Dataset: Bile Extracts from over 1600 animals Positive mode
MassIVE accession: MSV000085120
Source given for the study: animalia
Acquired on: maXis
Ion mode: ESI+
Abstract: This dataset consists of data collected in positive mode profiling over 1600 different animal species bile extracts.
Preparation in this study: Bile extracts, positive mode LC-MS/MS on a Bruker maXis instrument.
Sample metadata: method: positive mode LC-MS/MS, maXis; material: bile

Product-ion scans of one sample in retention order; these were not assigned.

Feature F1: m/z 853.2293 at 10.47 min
158.9694 18
174.9670 7
200.9530 7
216.9021 6
216.9327 7
226.9541 25
243.9523 7
294.9480 6
299.0657 6
355.0721 9
359.0060 7
362.9248 7
430.9139 11
719.5387 7
850.2213 7
850.6542 10
851.2578 16
853.2228 100

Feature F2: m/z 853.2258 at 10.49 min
135.0002 5
158.9711 6
218.9147 5
226.9530 19
243.9418 5
270.9805 9
285.0019 6
294.9409 6
355.0425 5
355.0652 5
356.0644 5
379.9029 4
448.0203 5
850.2186 6
850.2713 6
851.1986 9
851.2557 17
853.2332 100

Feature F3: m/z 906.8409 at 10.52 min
158.9697 21
216.9278 11
226.9058 15
226.9563 100
294.9464 24
362.9244 71
430.9164 51
498.9002 40
566.9001 25
634.8729 24
834.6539 14
834.7032 15
835.5897 11
835.6880 33
836.6982 12
837.6915 10
905.2142 14
905.2903 42

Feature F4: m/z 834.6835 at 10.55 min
131.0946 3
158.9688 12
200.9542 5
218.9306 5
226.9533 100
270.9824 5
294.9334 11
301.1247 3
301.1557 3
302.1508 3
354.9282 4
362.9247 21
430.9205 6
831.2251 4
831.6826 4
832.6846 8
833.1003 4
834.6801 100

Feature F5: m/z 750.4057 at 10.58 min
135.0035 4
200.9554 3
216.9234 4
226.9248 2
226.9529 7
270.9801 6
693.3491 3
694.3423 3
709.2881 13
709.3773 100
710.1932 2
710.2475 3
710.3830 52
711.3795 49
712.2640 2
712.3816 20
713.3909 3
750.4028 4

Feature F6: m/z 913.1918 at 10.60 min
158.9642 3
200.9535 2
223.0647 3
226.9555 13
270.9821 2
299.0686 2
300.0678 3
301.1460 2
336.9322 3
355.0681 6
356.0732 5
357.0583 3
358.0767 2
359.0318 2
371.0974 2
373.0785 3
404.9093 2
913.1982 100

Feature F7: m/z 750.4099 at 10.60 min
135.0071 2
158.9687 4
200.9444 2
216.9274 4
226.9529 9
270.9804 4
693.3466 3
695.3605 3
709.1790 3
709.2581 8
709.3778 100
710.2198 3
710.3823 42
711.2391 3
711.3840 47
712.3771 17
713.2449 2
713.3821 5

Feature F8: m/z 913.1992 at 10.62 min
158.9696 2
200.9597 1
223.0695 2
224.0644 1
226.9551 5
285.0047 2
299.0591 3
300.0633 2
355.0744 4
356.0725 2
357.0617 3
359.0197 2
361.0262 1
371.0822 1
372.1082 1
373.0836 1
429.0858 1
913.1985 100

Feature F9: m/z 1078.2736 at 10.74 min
158.9672 3
200.9454 3
226.9533 18
294.9328 3
299.0749 4
355.0687 9
356.0626 4
357.0550 4
362.9302 6
371.0957 3
372.1067 4
373.0417 3
373.0727 3
430.9207 4
498.8741 3
498.9094 3
566.8871 3
1078.2667 100

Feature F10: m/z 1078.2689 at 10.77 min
158.9674 4
200.9493 3
216.9157 3
226.9534 19
270.9767 3
294.9164 3
352.7639 2
355.0712 8
357.0623 8
362.9200 5
371.0965 7
372.0957 3
374.0750 3
415.0443 3
430.9078 8
566.8872 3
634.8572 3
1078.2681 100

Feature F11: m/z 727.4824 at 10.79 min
135.0010 5
158.9656 12
176.0699 3
216.9194 5
218.9214 3
226.9571 13
301.2087 3
353.0517 4
394.3685 3
497.2749 4
523.3273 3
577.5313 3
685.4299 37
686.3975 7
686.4410 21
687.4406 4
725.4718 7
727.4799 100

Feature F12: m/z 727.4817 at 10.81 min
135.0058 7
158.9677 6
202.9615 3
226.9545 13
254.9997 3
294.9294 4
542.4373 3
658.8121 3
685.2981 3
685.3309 4
685.3772 10
685.4366 18
686.4038 8
686.4482 18
687.4517 3
725.4566 4
727.4803 100

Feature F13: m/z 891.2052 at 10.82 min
158.9646 19
226.9500 100
255.9437 7
294.9417 12
295.0132 7
889.1061 7
891.2057 67

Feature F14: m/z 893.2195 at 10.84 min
107.9763 2
158.9669 11
216.9268 7
218.9161 4
226.9539 26
299.0663 3
301.1212 4
352.8986 3
420.8868 3
426.9638 3
430.9127 3
484.9641 3
713.4922 2
824.4995 4
825.5090 3
891.1095 4
891.2068 15
893.2158 100

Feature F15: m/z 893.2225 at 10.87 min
107.9698 3
135.0021 6
158.9657 7
200.9519 5
216.0950 3
216.9245 5
226.8935 3
226.9538 26
352.8945 5
362.9221 4
419.0092 3
420.8965 4
489.1601 3
824.5095 3
890.9977 3
891.1522 5
891.2230 12
893.2253 100

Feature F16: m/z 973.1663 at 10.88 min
158.9702 8
175.0312 5
216.9237 9
226.9151 12
226.9521 100
227.9537 5
294.9409 19
295.9492 5
314.9959 5
362.9241 26
430.8580 11
430.9134 53
431.9242 10
498.9081 11
566.8469 5
566.8795 11
634.8513 7
836.6837 5

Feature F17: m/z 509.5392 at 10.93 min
107.9709 3
135.0143 3
158.9605 3
214.2547 21
215.2583 3
236.9971 3
242.2862 63
243.2920 5
270.3180 15
271.3037 5
283.2366 5
283.2663 4
285.2964 7
335.0457 4
509.5378 100

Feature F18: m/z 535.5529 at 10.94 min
111.1261 8
112.1144 5
162.0522 12
242.2886 65
243.2768 7
261.1084 5
268.2474 8
268.2997 100
269.2789 8
269.3013 10
270.3073 8
281.2948 5
312.8890 5
535.5504 83

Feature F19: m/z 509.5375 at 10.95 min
157.0519 1
158.9674 1
214.2560 17
215.2620 4
242.2839 40
243.2050 2
243.2921 7
256.2645 1
257.2591 1
270.3154 16
271.2710 1
271.3082 2
371.1630 1
373.2038 1
469.3387 1
507.3073 1
509.5378 100

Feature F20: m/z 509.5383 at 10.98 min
162.9847 1
170.9622 1
186.2155 1
214.2558 28
215.2572 4
226.9477 1
242.2847 52
243.2865 8
256.2626 1
257.2556 1
270.3168 20
271.3187 6
283.2678 1
285.2952 2
313.3149 1
371.1445 1
509.5359 100

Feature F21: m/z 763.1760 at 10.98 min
149.0498 2
167.0608 6
169.0563 2
225.0463 5
226.0439 2
226.9530 3
239.0958 4
240.0947 2
299.0619 8
300.0594 4
301.0591 4
356.0648 2
359.0242 3
360.0289 3
361.0228 3
362.0203 2
416.0351 2
763.1754 100

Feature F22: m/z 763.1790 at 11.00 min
167.0592 3
225.0451 2
226.0455 1
226.9538 1
239.0958 3
299.0620 6
300.0604 3
301.0570 3
355.0689 1
356.0712 1
357.0656 1
359.0287 3
360.0293 2
361.0247 2
362.0253 1
417.0401 1
431.0832 1
763.1799 100

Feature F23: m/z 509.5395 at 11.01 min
134.9817 1
214.1772 1
214.2549 28
215.2505 3
216.2625 1
242.2176 2
242.2846 41
243.2142 1
243.2486 1
243.2908 8
256.2624 1
257.2602 1
270.3147 20
271.3183 4
272.3264 1
298.3415 1
313.3130 1
509.5386 100

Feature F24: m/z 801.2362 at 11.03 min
149.0504 12
167.0591 50
225.0466 22
226.9531 28
239.0966 34
240.0987 11
281.0504 17
299.0621 100
300.0618 24
301.0592 15
341.0172 8
344.9784 9
355.0652 27
356.0663 8
359.0271 46
360.0289 14
415.0338 25
429.0971 10

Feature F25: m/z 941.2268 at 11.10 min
158.9664 10
198.1290 4
216.9167 5
226.9534 66
294.9377 5
295.0391 5
362.9231 16
375.2787 4
392.8888 4
430.9114 12
431.9087 5
498.9034 5
804.5491 6
939.1486 5
941.2239 100

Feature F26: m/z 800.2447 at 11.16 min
158.9651 19
167.0600 14
190.9739 6
225.0427 6
226.9121 11
226.9514 100
239.0896 8
252.9717 8
256.9218 7
294.9141 8
299.0641 24
324.9041 7
344.9747 7
355.0573 11
359.0341 24
362.9286 20
415.0258 7
430.9031 6

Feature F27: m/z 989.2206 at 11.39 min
158.9683 8
226.9174 5
226.9520 36
243.9261 9
270.9837 4
311.9313 4
356.0617 6
362.9190 7
372.1107 6
373.0498 4
379.0192 4
379.9092 4
430.9023 7
498.9031 6
515.8986 4
986.9583 4
987.2101 100
989.2136 88

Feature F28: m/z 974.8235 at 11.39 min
158.9667 11
176.9448 6
200.9532 7
226.9542 100
227.9493 5
294.9352 8
362.8431 5
362.9225 44
363.9213 5
430.8579 10
430.9115 42
498.9003 17
566.8784 9
634.8245 5
702.8656 7
909.7073 5
909.7853 5
909.8254 6

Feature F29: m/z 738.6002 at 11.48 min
150.9800 4
158.9661 7
191.0345 3
226.9337 8
226.9618 16
239.0958 3
265.9692 5
294.9445 4
313.1191 3
359.0425 3
670.2946 3
670.6078 100
671.4443 3
671.4802 3
671.6161 42
672.6150 16
673.6395 3

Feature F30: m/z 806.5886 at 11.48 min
135.0077 6
174.9520 5
175.9676 6
226.9495 30
255.2207 5
270.9774 6
294.9218 7
301.1411 8
302.9882 5
338.9524 8
350.8397 5
430.9136 6
670.5228 18
670.6153 100
671.6164 52
672.5707 11
672.6390 10
745.4875 7

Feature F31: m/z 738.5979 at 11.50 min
135.0079 4
147.0230 4
158.9729 4
226.9483 11
270.9702 4
670.4525 6
670.6067 100
671.5311 13
671.6157 50
672.5720 7
672.6257 15
710.8963 3

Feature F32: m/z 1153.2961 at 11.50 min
226.9535 34
227.9512 5
294.9247 12
362.9025 7
362.9384 8
406.9557 8
430.8872 10
472.9009 9
474.9167 6
604.9554 6
670.5515 5
746.8788 7
838.8467 6
880.7917 5
1151.0298 8
1151.1364 11
1151.2985 69
1153.2802 100

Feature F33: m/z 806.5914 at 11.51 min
158.9721 6
226.9587 28
362.9203 9
478.3324 6
670.4295 7
670.6110 100
671.6157 40
672.6072 10
672.6402 8
673.6132 5

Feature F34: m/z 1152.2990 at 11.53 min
158.9714 12
226.9520 21
294.9358 5
299.0660 10
336.9436 6
355.0674 22
356.0739 8
357.0411 7
362.9238 5
429.0953 8
430.9252 13
432.9161 8
445.1148 11
474.9495 6
491.9427 5
608.8714 7
744.8691 5
1152.2990 100

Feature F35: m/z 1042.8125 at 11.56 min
132.9743 6
158.9625 8
226.9536 100
227.9526 9
294.9409 6
362.9254 35
363.8900 7
430.9131 43
498.8859 12
500.8975 6
566.8790 12
634.8906 8
670.5748 6
762.2860 6
909.7480 6
910.7592 7
987.1708 6
1041.1844 9

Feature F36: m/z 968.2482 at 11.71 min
135.0155 6
158.9684 5
226.9561 20
252.9613 6
301.0840 5
420.8812 6
430.9004 7
498.9077 6
965.1902 9
965.2422 8
966.2197 9
968.2407 100

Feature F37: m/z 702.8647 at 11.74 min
134.0240 2
135.0114 2
158.9648 24
159.9416 2
198.9861 2
226.9533 100
227.9613 4
294.9407 8
295.1020 2
298.0271 2
362.9254 10

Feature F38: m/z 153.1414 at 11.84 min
96.0844 5
98.0872 8
111.0673 6
111.0966 6
125.1096 16
153.1392 100

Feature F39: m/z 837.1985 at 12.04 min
158.9686 1
167.0591 2
225.0443 2
226.9529 13
239.0972 4
240.0977 2
294.9407 2
299.0610 3
300.0614 2
301.0585 2
355.0698 5
356.0673 3
357.0632 4
359.0356 1
360.0320 2
362.9216 4
430.9146 3
837.1961 100

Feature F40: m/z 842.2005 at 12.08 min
158.9665 3
200.9559 2
226.9534 28
227.9546 1
294.9377 3
336.9236 1
362.9253 8
430.9096 5
498.9063 1
838.1957 53
838.9729 2
839.0199 4
839.1984 100
839.9388 1
840.1956 87
842.1951 22

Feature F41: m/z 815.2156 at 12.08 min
167.0592 31
200.9542 31
225.0486 25
226.9517 49
239.0947 77
240.0949 26
270.9778 45
281.0481 17
299.0620 80
300.0588 25
336.9172 22
355.0692 100
356.0696 35
357.0729 22
359.0268 36
414.9995 18
415.0334 20
418.9957 21

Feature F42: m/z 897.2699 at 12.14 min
135.0022 10
158.9615 22
200.9507 12
216.9202 14
218.9203 8
226.9524 100
270.9721 14
284.9194 8
336.9324 19
352.9043 17
354.8887 9
362.8728 7
362.9252 11
379.9304 9
420.8571 14
420.8945 12
421.9007 12
430.9226 8

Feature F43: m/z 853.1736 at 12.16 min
158.9705 18
200.9564 14
216.9219 11
226.9529 100
227.9624 7
243.9447 26
294.9359 13
310.9340 7
311.9195 12
336.8862 7
336.9351 7
362.9180 16
378.9121 7
379.9059 16
447.9037 25
515.8790 9
582.3247 8
853.1685 47

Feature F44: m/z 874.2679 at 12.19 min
158.9653 28
167.0612 9
200.9547 9
226.9534 100
239.1009 10
294.9392 11
299.0614 20
355.0685 10
356.0639 7
362.9234 30
394.8842 10
430.9180 26
431.9094 7
447.9088 7
467.8595 8
498.8870 7
745.4788 7
804.5547 8

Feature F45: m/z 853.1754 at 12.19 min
158.9675 20
200.9508 16
226.9529 100
243.9420 20
244.9563 8
294.9294 14
310.9052 7
336.9222 8
362.9259 7
378.9160 11
379.8878 11
379.9183 14
430.9154 20
582.3165 8
666.6266 7
673.6487 7
745.4639 8
853.1705 82

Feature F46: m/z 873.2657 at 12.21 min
146.9846 8
158.9674 32
200.9536 16
226.9541 100
227.9549 5
294.9329 17
336.9194 8
362.9221 25
363.9058 7
430.9117 28
498.9005 11
566.9001 6
621.4803 6
634.8855 5
702.8692 6
746.4871 5
804.5663 6
838.8507 5

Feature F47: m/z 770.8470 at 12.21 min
158.9657 15
164.0158 1
200.9575 2
226.9526 100
227.9552 5
228.9513 1
294.9394 6
362.9258 16
363.9275 2
364.9208 1
430.9104 11
498.8881 1

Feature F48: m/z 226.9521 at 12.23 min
144.9888 5
148.0906 9
162.9950 100
164.0014 12
164.9923 26
172.9969 8
174.9815 6

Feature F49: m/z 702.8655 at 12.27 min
158.9671 24
184.0741 2
226.9529 100
227.9560 3
294.9354 6
362.9253 11
430.9143 5
498.9086 1

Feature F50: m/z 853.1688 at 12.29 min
158.9630 7
174.9614 4
184.0736 3
200.9566 3
226.9511 15
227.9599 3
242.9334 7
310.8817 3
310.9262 7
336.9012 3
336.9337 3
378.8500 3
378.9180 5
446.9073 5
514.8867 3
790.6059 5
849.6907 3
853.1736 100

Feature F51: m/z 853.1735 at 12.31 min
146.9871 6
158.9669 5
174.9499 6
184.0855 5
200.9556 9
226.9521 14
228.9649 4
242.9438 5
306.8961 5
310.9136 8
336.9287 6
362.9258 7
378.9001 9
442.8711 4
446.8954 6
514.8854 5
666.6190 6
853.1783 100

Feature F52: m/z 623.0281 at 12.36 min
288.9285 7
289.9442 9
291.9392 7
331.9552 18
351.9660 11
373.9660 8
391.9789 8
393.9648 31
413.9761 15
415.9746 16
455.9828 19
475.9898 28
477.9845 47
539.9371 13
540.0056 100
541.0137 11
558.0190 31
623.0302 85

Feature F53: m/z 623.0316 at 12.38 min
287.9438 9
289.9451 12
290.9318 9
301.1414 8
331.9530 21
353.9520 10
373.9691 9
393.9665 34
413.9783 22
415.9651 18
455.9879 28
457.9846 13
475.9926 26
477.9898 52
540.0040 87
541.0080 10
558.0161 40
623.0281 100

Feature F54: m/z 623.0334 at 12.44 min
289.9424 8
331.9532 15
333.9453 7
351.9586 12
353.9547 8
393.9706 27
395.9646 9
413.9779 21
415.9742 15
455.9865 24
457.9779 8
475.9927 26
477.9881 38
478.9876 8
540.0056 100
541.0124 10
558.0161 35
623.0333 92

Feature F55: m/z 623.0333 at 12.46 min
125.9940 6
287.9471 6
289.9423 6
329.9586 6
331.9524 11
351.9571 11
393.9713 23
413.9779 14
415.9766 16
416.9647 6
455.9861 21
457.9880 7
475.9944 23
477.9893 40
540.0055 87
541.0102 14
558.0203 29
623.0336 100

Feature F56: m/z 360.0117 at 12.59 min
138.9385 5
151.0513 5
202.1160 10
206.9502 5
245.0862 6
245.2591 5
271.0702 8
271.0936 11
297.0741 8
301.1417 100
302.1481 14
303.8861 5

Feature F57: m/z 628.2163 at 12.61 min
245.0848 3
274.9331 2
301.1392 100
302.1434 20
303.1123 2
303.1472 2
315.1327 2
319.1482 3
320.9291 2
342.1693 4
349.0229 5
349.0617 22
350.0628 5
355.1292 2
367.0807 3
484.3422 2
536.0390 2
625.0317 4

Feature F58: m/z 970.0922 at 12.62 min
132.9953 6
349.0580 100
350.0142 6
350.0535 14
367.0627 11
387.0624 6
390.0829 8
391.1040 5
554.9781 6
556.7958 5
622.0136 7
643.8997 6
643.9432 9
644.0139 29
717.1749 5
742.4274 5

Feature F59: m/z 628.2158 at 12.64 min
149.0109 1
149.0304 2
245.0798 2
297.0607 2
301.0084 2
301.1405 100
302.1434 17
303.1447 4
305.2184 2
319.1410 2
320.0794 1
331.9559 2
333.9992 1
342.1761 2
349.0545 11
350.0447 2
625.0413 2
626.0300 2

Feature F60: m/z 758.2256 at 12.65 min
149.0495 12
167.0613 55
225.0434 21
239.0985 45
240.1016 15
281.0518 12
299.0613 100
300.0676 33
301.0552 13
341.0206 11
355.0725 17
356.0780 11
359.0310 65
360.0181 14
415.0359 22
416.0464 14
429.0957 25
503.1141 12

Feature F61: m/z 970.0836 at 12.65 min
266.9657 6
301.1425 9
349.0568 100
350.0594 24
351.0732 11
367.0575 6
399.8434 6
622.0526 5
623.0278 5
643.9532 8
644.0099 36
645.0114 15

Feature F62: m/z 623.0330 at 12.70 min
289.9445 6
301.1413 7
327.0768 7
331.9554 17
351.9635 8
373.9648 6
393.9716 24
395.9686 5
413.9757 18
415.9710 13
455.9888 21
457.9834 5
475.9953 23
477.9893 43
540.0059 95
541.0046 11
558.0151 30
623.0324 100

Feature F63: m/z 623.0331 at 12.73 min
289.9439 8
301.1445 9
327.0819 6
331.9525 11
351.9608 9
353.9617 7
393.9709 22
413.9717 14
415.9759 16
455.9871 18
457.9830 7
475.9924 24
477.9888 43
478.9887 6
540.0057 100
541.0114 13
558.0115 34
623.0317 93

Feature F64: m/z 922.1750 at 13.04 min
245.0780 2
301.0088 1
301.0673 3
301.1412 100
302.1483 21
303.1284 1
303.1553 3
319.1424 1
342.1604 2
349.0909 1
643.9982 3

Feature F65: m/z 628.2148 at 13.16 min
183.0750 2
301.1397 100
302.0735 2
302.1038 4
302.1461 28
305.0974 3
319.1002 2
342.1687 2
343.1819 2
349.0640 12
349.2327 2
402.9099 2
625.0464 3

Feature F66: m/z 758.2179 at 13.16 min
167.0585 46
225.0457 25
239.0972 46
240.0975 13
285.0102 17
299.0632 100
300.0632 24
301.0635 17
344.9749 14
355.0717 28
359.0284 43
361.0291 17
415.0312 26
416.0274 16
417.0394 18
429.0901 19
430.0847 13
431.0840 17

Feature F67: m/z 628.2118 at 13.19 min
301.0789 6
301.1403 100
302.0989 2
302.1429 15
330.9780 2
349.0554 13
350.0631 4
351.1459 2
371.9252 2
624.0447 5
625.0228 3

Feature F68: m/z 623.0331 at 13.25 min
289.9427 9
311.9493 5
327.0814 7
331.9517 12
333.9493 5
351.9659 7
373.9692 5
393.9702 26
413.9779 15
415.9706 14
455.9901 18
457.9762 6
475.9945 23
477.9898 40
540.0065 100
541.0092 10
558.0183 34
623.0320 93

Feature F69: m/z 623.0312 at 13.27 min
287.9466 5
289.9398 7
327.0784 9
331.9539 12
351.9631 7
393.9707 18
395.9637 5
413.9780 16
415.9712 15
455.9891 20
457.9796 8
475.9923 19
477.9885 35
478.9899 5
540.0053 100
541.0109 14
558.0146 31
623.0318 96

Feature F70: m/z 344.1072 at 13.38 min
152.0570 8
153.0749 12
154.0760 5
175.0195 6
227.0789 6
228.1067 5
233.0430 21
233.9897 4
234.0344 4
251.0424 18
297.0365 4
301.1421 5
326.9999 7
327.0771 100
328.0118 4
328.0793 15

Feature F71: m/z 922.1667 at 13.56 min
296.6967 1
301.0478 3
301.1417 100
302.0527 1
302.1466 23
303.1506 4
319.1516 1
417.9599 1
644.0112 4
645.0091 1

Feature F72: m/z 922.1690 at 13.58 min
191.0195 1
301.0217 1
301.1412 100
302.0359 1
302.0973 2
302.1426 19
303.1509 3
319.1479 1
342.1600 4
456.9189 1
484.1225 1
643.9687 2
644.0114 2

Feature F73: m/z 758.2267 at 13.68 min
167.0611 66
223.0686 14
225.0463 41
239.0725 19
239.0995 68
299.0613 100
300.0670 27
301.0541 17
344.9783 24
355.0599 26
359.0018 26
359.0303 58
360.0183 19
361.0316 20
415.0315 38
416.0332 16
429.0889 16
430.0857 12

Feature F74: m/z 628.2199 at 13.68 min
301.1403 100
302.1438 36
325.1923 4
335.1493 3
349.0570 13
367.0713 4
625.0374 8
626.0173 4

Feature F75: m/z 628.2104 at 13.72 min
295.9448 4
297.0488 4
301.0761 8
301.1379 100
302.1112 6
302.1438 28
302.8832 4
303.1400 4
342.1610 4
349.0242 4
349.0648 17
350.0568 5
569.0380 4
625.0114 3

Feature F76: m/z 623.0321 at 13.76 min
269.9381 5
287.9498 5
289.9430 9
331.9530 11
351.9598 9
393.9693 19
395.9655 5
413.9771 13
415.9718 14
455.9869 21
457.9848 9
475.9923 21
477.9874 38
478.9875 5
540.0049 100
541.0096 11
558.0182 32
623.0316 94

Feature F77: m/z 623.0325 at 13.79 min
289.9467 7
331.9550 10
351.9591 10
353.9528 5
373.9670 6
393.9721 24
413.9767 16
415.9719 16
455.9885 21
457.9864 7
475.9936 26
477.9880 37
478.9893 5
540.0056 100
541.0075 12
558.0144 35
559.0172 6
623.0323 96
